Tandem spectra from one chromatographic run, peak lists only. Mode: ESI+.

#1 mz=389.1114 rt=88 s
149.0449:28  191.0030:7  207.0323:100  223.0628:99  265.0199:10  266.9975:8  281.0515:92  297.0833:46  355.0681:17  389.1111:22

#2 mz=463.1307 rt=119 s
207.0324:39  223.0629:66  265.0193:10  266.9995:12  281.0520:100  297.0805:52  355.0723:28  371.0992:35  445.1228:17  463.1289:24

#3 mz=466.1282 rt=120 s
225.0659:15  283.0506:18  284.0491:28  326.9697:52  341.0203:16  374.0988:22  415.0359:100  431.0599:32  449.0788:25  466.1240:19

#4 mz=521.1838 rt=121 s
59.0625:40  184.0714:2  473.2464:3  473.2676:3  492.3523:3  510.3356:4  510.3603:6  521.1811:100

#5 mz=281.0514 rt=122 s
73.0480:5  149.0228:26  150.0265:57  151.0279:55  191.0004:5  207.0290:6  207.0900:7  248.9880:23  265.0207:24  281.0506:100

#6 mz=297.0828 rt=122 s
149.0238:100  150.0268:96  205.0822:12  206.0917:31  207.0319:7  248.9948:36  265.0219:29  280.1622:46  281.0502:78  297.0859:12

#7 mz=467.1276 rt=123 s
223.0639:20  225.0606:27  281.0475:23  283.0480:32  285.0531:35  326.9696:21  327.9613:28  373.1124:27  416.0470:100  432.0695:27

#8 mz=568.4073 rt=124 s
184.0728:10  492.3454:6  510.3547:100  568.4086:15

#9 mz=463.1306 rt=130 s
149.0443:11  207.0320:37  223.0638:62  266.9983:10  281.0517:100  297.0831:38  355.0715:35  371.1003:30  445.1208:12  463.1370:22

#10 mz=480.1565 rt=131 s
207.0321:41  223.0637:73  267.0002:11  281.0516:100  297.0828:49  355.0702:33  371.1010:40  445.1206:15  463.1281:50  480.1571:16

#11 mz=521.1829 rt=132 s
59.0632:61  162.0984:3  326.8751:4  335.1207:5  355.0632:4  417.1962:4  424.8503:4  460.0719:4  510.3666:3  521.1774:100

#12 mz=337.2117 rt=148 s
59.0627:100  337.2123:50

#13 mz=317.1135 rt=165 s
59.0621:4  88.1121:3  98.9759:5  196.9394:3  197.0840:3  256.9614:49  268.2021:3  282.2568:3  300.2581:3  317.1148:100

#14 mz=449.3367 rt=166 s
59.0618:46  197.0880:2  414.2173:3  449.3369:100

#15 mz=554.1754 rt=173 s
207.0320:11  223.0634:27  266.9990:21  281.0503:26  297.0823:6  355.0703:73  371.1013:100  519.1390:6  537.1485:10  554.1733:31

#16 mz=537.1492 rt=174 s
207.0315:8  223.0637:21  267.0005:24  281.0519:22  297.0816:4  355.0700:85  371.1005:100  519.1405:5

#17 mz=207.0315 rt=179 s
118.9942:3  133.0165:4  162.9688:10  164.9854:5  175.9864:3  189.0221:7  191.0013:77  207.0316:100

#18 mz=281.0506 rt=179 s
121.0267:6  123.0300:4  149.0218:55  150.0275:67  151.0276:89  205.0863:4  207.0894:15  248.9900:29  265.0174:38  281.0515:100

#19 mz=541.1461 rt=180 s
209.0228:18  283.0465:24  359.0600:42  373.0913:24  401.9848:33  490.0465:52  490.0678:17  506.0961:66  524.0996:100  541.1483:24

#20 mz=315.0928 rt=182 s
59.0625:75  88.1108:70  91.0558:40  149.0267:41  149.0566:44  172.0969:22  207.0322:84  207.0997:100  223.0580:50  254.9802:40

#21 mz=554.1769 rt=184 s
207.0319:12  223.0634:32  266.9995:22  281.0514:26  297.0814:8  355.0706:80  371.1012:100  519.1378:7  537.1476:13  554.1761:29

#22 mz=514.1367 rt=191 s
135.0623:35  197.0788:11  324.9840:8  341.0182:26  403.0336:100  419.0664:36  479.1037:25  497.1068:6  497.1290:6  514.1387:37

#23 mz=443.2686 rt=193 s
309.2108:83  383.2503:12  443.2671:100

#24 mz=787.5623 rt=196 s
309.2102:19  383.2450:10  401.2599:3  443.2669:76  635.4890:6  653.5128:12  727.5407:30  787.5605:100

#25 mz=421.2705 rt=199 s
113.0015:12  169.0264:58  309.2165:6  313.9952:7  326.0440:18  338.9727:5  361.1440:9  386.1378:6  403.2295:8  421.2714:100

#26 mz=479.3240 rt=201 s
59.0622:20  88.1130:100  89.1155:24  479.3279:93

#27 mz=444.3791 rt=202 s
59.0631:44  185.1236:3  310.2166:5  411.1023:3  427.3920:4  444.3806:100

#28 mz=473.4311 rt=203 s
59.0634:7  88.1126:56  195.0742:4  301.1385:14  413.2668:100  415.2744:13

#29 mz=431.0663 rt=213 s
73.0476:44  209.0869:14  326.9557:23  326.9731:15  326.9897:16  341.0180:71  343.0109:100  370.9058:18  415.0303:54  415.0409:60

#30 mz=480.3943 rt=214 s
88.1124:75  89.1170:41  167.9914:23  207.0296:6  223.0615:8  281.0525:16  297.0886:6  463.1132:12  463.4001:7  480.3927:100

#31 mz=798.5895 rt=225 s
149.0231:17  167.0340:6  279.1581:8  391.2836:100  408.3096:5  798.5870:16

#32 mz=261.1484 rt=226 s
98.9753:100  99.9791:50  140.0028:48  152.1121:9  158.9984:45  159.0295:33  159.9958:29  160.0334:24  201.0223:23  201.0633:10

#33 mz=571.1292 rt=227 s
135.0596:8  301.1487:11  326.9624:7  403.0298:14  413.2679:100  415.0485:15  446.0131:22  477.0537:32  508.9633:8  534.8552:10

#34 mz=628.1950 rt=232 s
223.0635:34  266.9992:23  281.0515:24  341.0185:23  355.0703:98  371.1013:100  429.0891:21  445.1203:36  593.1573:11  628.1937:48

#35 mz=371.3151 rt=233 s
73.0494:12  111.0436:6  129.0561:18  147.0655:7  250.9695:11  259.1912:8  266.9994:59  281.0544:10  355.0699:100  371.3112:28

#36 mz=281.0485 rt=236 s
122.0335:6  149.0224:41  150.0269:62  151.0279:78  205.0834:5  206.0901:11  207.0856:11  248.9889:31  265.0214:33  281.0520:100

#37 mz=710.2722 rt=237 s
100.1125:19  135.0628:12  197.0766:6  462.9987:4  537.0206:38  599.0376:20  615.0545:7  650.1238:8  675.1070:6  710.2729:100

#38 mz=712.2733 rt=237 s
100.1131:13  135.0614:8  539.0213:25  539.0518:6  601.0527:10  617.0643:7  617.0830:4  652.1016:9  677.0993:4  712.2736:100

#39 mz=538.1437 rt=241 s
207.0322:34  223.0635:76  281.0512:100  297.0831:20  299.0621:15  503.1089:8  521.1174:34  538.1451:30

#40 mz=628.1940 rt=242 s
223.0640:23  267.0003:17  281.0520:18  341.0197:17  355.0710:86  371.1023:100  429.0901:15  445.1207:27  593.1581:9  628.1936:81

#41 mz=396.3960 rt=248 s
59.0627:84  118.0876:5  118.1234:4  295.1992:5  355.2352:4  396.3949:100

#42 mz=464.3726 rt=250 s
74.0972:66  207.0288:9  223.0650:10  267.0017:21  281.0519:39  355.0716:52  357.0867:16  447.1161:10  447.3955:7  464.3729:100

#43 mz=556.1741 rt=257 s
207.0323:28  223.0644:56  225.0600:13  267.0009:15  281.0518:84  297.0812:40  299.0769:13  355.0699:58  371.0999:66  556.1723:100

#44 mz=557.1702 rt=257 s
207.0323:18  223.0627:30  224.0638:22  281.0509:32  282.0518:38  298.0826:24  356.0735:37  371.0994:22  372.0985:46  557.1727:100

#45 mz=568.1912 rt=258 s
223.0644:16  237.0786:41  266.9999:21  281.0508:70  355.0705:67  371.1027:87  415.0400:17  503.1089:27  519.1431:70  568.1918:100

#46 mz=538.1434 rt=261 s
207.0321:45  223.0636:100  281.0515:85  297.0827:11  299.0616:18  503.1080:10  521.1185:41  538.1447:34

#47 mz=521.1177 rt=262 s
207.0321:45  223.0631:82  281.0509:100  297.0823:12  299.0625:12  503.1070:12  521.1196:31

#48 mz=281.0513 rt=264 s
149.0233:42  150.0274:63  151.0288:78  205.0173:5  205.0909:4  206.0919:9  207.0943:19  248.9889:24  265.0210:31  281.0518:100

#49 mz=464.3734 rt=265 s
74.0974:61  171.1373:6  267.0005:10  267.0387:9  355.0737:27  357.0888:14  431.0872:6  447.3970:11  447.4143:6  464.3727:100

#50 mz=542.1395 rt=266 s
209.0298:38  223.0629:33  224.0629:38  225.0612:79  281.0518:21  283.0491:80  284.0515:34  285.0429:42  525.1105:88  542.1400:100

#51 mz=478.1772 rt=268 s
88.1126:100  207.0304:5  221.0838:5  223.0624:6  266.9990:8  281.0516:23  297.0811:8  355.0705:22  371.1013:28  478.1788:11

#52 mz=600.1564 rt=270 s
223.0648:11  343.0738:7  400.9868:100  415.0359:28  477.0537:20  489.0569:77  493.0779:11  493.0978:15  505.0943:41  565.0848:10

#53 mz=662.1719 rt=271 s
135.0614:6  326.9640:6  341.0192:6  400.9839:87  462.9606:5  477.0474:19  489.0541:100  539.0648:7  551.0731:10  567.1016:6

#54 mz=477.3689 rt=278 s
59.0625:34  88.1112:1  149.0196:2  417.1556:2  477.3684:100

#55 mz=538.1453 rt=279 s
207.0319:28  223.0633:63  281.0514:100  297.0821:13  299.0613:10  400.9855:11  415.0369:9  503.1057:31  521.1184:88  538.1436:43

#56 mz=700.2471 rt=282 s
161.0952:6  221.0847:7  266.9996:8  281.0491:13  355.0698:71  371.1005:19  415.0362:9  503.1064:9  593.1577:23  700.2502:100

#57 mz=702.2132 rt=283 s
223.0639:29  266.9994:22  281.0516:34  341.0184:48  355.0705:94  371.1016:100  429.0893:85  445.1205:74  667.1768:26  702.2131:72

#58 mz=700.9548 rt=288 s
161.0964:99  297.0863:22  343.0129:48  356.0557:98  371.1035:100  416.0493:53

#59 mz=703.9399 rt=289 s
343.0161:45  355.0704:85  356.0693:54  357.0684:100  371.1017:76  372.1019:48  373.0996:98  431.0868:90  447.1186:87  669.1737:50

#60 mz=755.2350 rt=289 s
69.0517:1  71.0620:23  365.1171:1  365.1403:4  695.1413:3  738.2530:3  755.2363:100

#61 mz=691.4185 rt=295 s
301.1383:26  413.2652:100  691.4246:29

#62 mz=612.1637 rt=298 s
207.0316:11  223.0627:21  266.9981:14  281.0505:99  297.0818:40  299.0612:11  355.0694:100  371.1009:41  595.1357:23  612.1594:99

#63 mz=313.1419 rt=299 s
65.0388:6  91.0556:72  149.0228:100  205.0881:29  281.2441:9

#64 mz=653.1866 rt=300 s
59.0640:10  261.1039:10  413.2832:30  653.1930:100

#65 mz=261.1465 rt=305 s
54.9897:16  98.9720:100  99.9770:33  111.0511:17  140.0027:39  159.0316:28  200.0564:54  201.0221:22  201.0649:23  220.0568:33

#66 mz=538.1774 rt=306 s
207.0326:13  223.0635:20  267.0000:19  281.0505:48  341.0175:25  355.0709:100  357.0882:13  429.0894:52  521.1251:14  538.1763:62

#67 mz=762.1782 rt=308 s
355.0688:31  371.1013:24  400.9832:16  415.0404:14  489.0545:20  563.0734:16  579.1053:42  711.1078:15  727.1417:43  762.1854:100

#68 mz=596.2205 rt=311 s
147.0650:8  281.0514:76  326.9656:10  341.0207:14  355.0675:22  371.1006:19  415.0374:25  503.1088:40  519.1411:89  596.2186:100

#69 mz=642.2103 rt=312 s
237.0797:20  267.0014:13  281.0526:16  341.0182:16  355.0719:85  371.0997:51  429.0895:12  445.1201:19  593.1560:24  642.2089:100

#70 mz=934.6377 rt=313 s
471.2363:5  527.3004:10  581.2370:5  637.3014:8  675.3553:5  693.3622:12  731.4152:9  749.4250:23  805.4883:6  934.6404:100

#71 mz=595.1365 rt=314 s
207.0297:11  223.0642:16  281.0507:100  297.0839:49  299.0568:5  355.0689:69  356.0621:5  371.0995:11  372.1023:7  595.1406:47

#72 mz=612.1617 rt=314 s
207.0314:13  223.0636:23  266.9997:6  281.0518:100  297.0829:59  299.0619:9  355.0705:71  373.0821:7  595.1367:26  612.1639:55

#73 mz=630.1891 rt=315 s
207.0337:7  223.0619:18  267.0004:13  281.0515:17  299.0710:7  341.0154:4  355.0678:62  371.1012:69  445.1176:6  630.1896:100

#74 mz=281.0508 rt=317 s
149.0227:21  150.0266:28  151.0281:36  191.0014:3  205.0167:4  207.0312:3  207.0919:6  248.9888:24  265.0205:27  281.0515:100

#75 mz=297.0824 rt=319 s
121.0315:5  149.0235:93  150.0269:100  205.0826:11  206.0920:23  280.1644:37  281.0546:7

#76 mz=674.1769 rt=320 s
281.0558:28  400.9858:44  417.0365:29  475.0028:65  489.0546:81  551.0184:24  563.0732:48  567.0488:24  579.1082:51  674.1754:100

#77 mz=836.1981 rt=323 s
355.0714:15  371.1017:9  429.0892:9  475.0045:9  489.0554:7  563.0737:17  579.1055:22  653.1234:9  801.1624:21  836.2004:100

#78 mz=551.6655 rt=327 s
59.0636:17  221.0877:6  266.9926:5  281.0512:7  355.0698:23  371.0950:3  371.1021:3  445.1243:6  445.1501:3  551.6583:100

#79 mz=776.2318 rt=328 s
281.0515:40  297.0826:17  341.0182:33  355.0702:76  371.1014:94  429.0889:53  445.1202:56  503.1071:39  741.1933:40  776.2294:100

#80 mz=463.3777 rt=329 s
119.0845:8  147.0588:8  149.0971:8  165.0919:23  193.0811:15  281.0518:19  338.3574:21  430.0709:27  446.1157:33  463.3760:100

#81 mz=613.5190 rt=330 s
223.0627:5  281.0509:11  282.0516:11  297.0808:5  298.0819:5  327.2902:10  355.0693:10  356.0706:14  596.1343:8  613.5182:100

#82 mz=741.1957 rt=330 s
147.0642:10  221.0826:14  281.0506:83  326.9684:14  341.0193:27  355.0737:21  415.0411:11  429.0874:51  503.1061:92  741.1862:100

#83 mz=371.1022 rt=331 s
59.0622:13  73.0477:12  111.0455:12  129.0579:30  147.0668:33  241.1855:38  266.9919:26  268.9780:51  355.0704:100  371.1020:43

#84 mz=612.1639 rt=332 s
207.0327:10  223.0634:20  266.9998:8  281.0520:55  297.0841:25  299.0623:5  355.0714:63  371.1041:13  595.1355:25  612.1607:100

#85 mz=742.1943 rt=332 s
281.0508:45  282.0544:33  342.0268:11  429.0942:16  430.0938:25  503.1062:30  503.1244:19  504.1047:45  726.1672:10  742.1905:100

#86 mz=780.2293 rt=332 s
355.0692:7  357.0682:15  371.1000:8  372.1026:7  373.1003:18  374.0977:8  431.0862:8  447.1212:9  745.1901:22  780.2316:100

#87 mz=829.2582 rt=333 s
59.0649:1  69.0482:3  71.0617:24  829.2529:100

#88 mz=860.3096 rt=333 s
83.0894:1  100.1144:7  209.0842:1  536.9735:2  598.9702:2  686.0528:2  686.0720:4  687.0469:13  843.2654:1  860.3209:100

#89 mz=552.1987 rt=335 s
221.0847:10  266.9995:14  281.0513:73  297.0848:7  341.0167:6  355.0700:100  371.1017:31  429.0888:10  445.1202:45  552.1934:46

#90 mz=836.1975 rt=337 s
341.0164:6  355.0702:22  371.0975:16  415.0388:9  429.0877:12  489.0555:7  563.0690:12  579.1066:15  801.1542:32  836.1992:100

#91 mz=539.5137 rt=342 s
59.0628:13  88.1130:42  182.1144:2  191.1046:2  252.1208:3  261.1100:9  281.0478:2  452.4097:7  522.4147:13  539.5137:100

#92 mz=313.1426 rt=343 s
65.0389:8  91.0551:75  149.0227:100  205.0857:45  296.2041:5  313.1404:55

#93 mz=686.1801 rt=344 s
223.0628:11  266.9991:16  281.0505:23  297.0832:8  341.0201:10  355.0703:98  371.1012:81  429.0863:20  445.1186:8  686.1821:100

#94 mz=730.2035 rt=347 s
59.0623:11  184.0717:7  281.0472:4  400.9786:3  459.1099:2  639.0679:3  669.9074:4  695.2355:2  713.2343:2  730.2101:100

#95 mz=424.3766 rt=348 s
172.0998:35  424.3788:100

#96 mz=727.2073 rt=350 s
59.0633:78  301.1567:14  335.1313:29  336.1286:15  337.1024:100  449.3418:37  449.3791:99  664.9265:10  667.2524:21  667.2800:51

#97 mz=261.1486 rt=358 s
59.0613:12  98.9756:100  99.9773:17  140.0020:18  141.0029:22  158.9962:19  159.0342:41  160.0011:26  160.0377:37  161.0934:11

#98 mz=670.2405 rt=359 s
59.0630:15  267.0034:11  281.0503:14  341.0183:10  355.0715:92  371.1025:25  445.1177:12  499.2426:9  593.1547:24  670.2365:100

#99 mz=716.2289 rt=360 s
237.0785:12  281.0522:8  341.0191:18  355.0708:36  371.1020:28  429.0887:39  445.1196:20  667.1752:13  681.1926:9  716.2275:100

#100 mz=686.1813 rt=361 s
207.0313:5  223.0631:10  266.9987:17  281.0513:22  297.0816:8  355.0700:100  371.1008:90  373.0791:4  429.0880:9  686.1807:72

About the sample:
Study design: Aedes albopictus were reared under short-day (diapause-inducing) or long-day (diapause-averting) photoperiod. Eggs were snap-frozen 11 days after oviposition. The study compares metabolomic and lipidomic profiles of diapausing and non-diapausing eggs.
This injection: material: lipid standards; method: QTOF positive mode; run type: standard
Project: Metabolomics Workbench ST000722 - GNPS - Metabolomics of Diapause in Aedes albopictus
Repository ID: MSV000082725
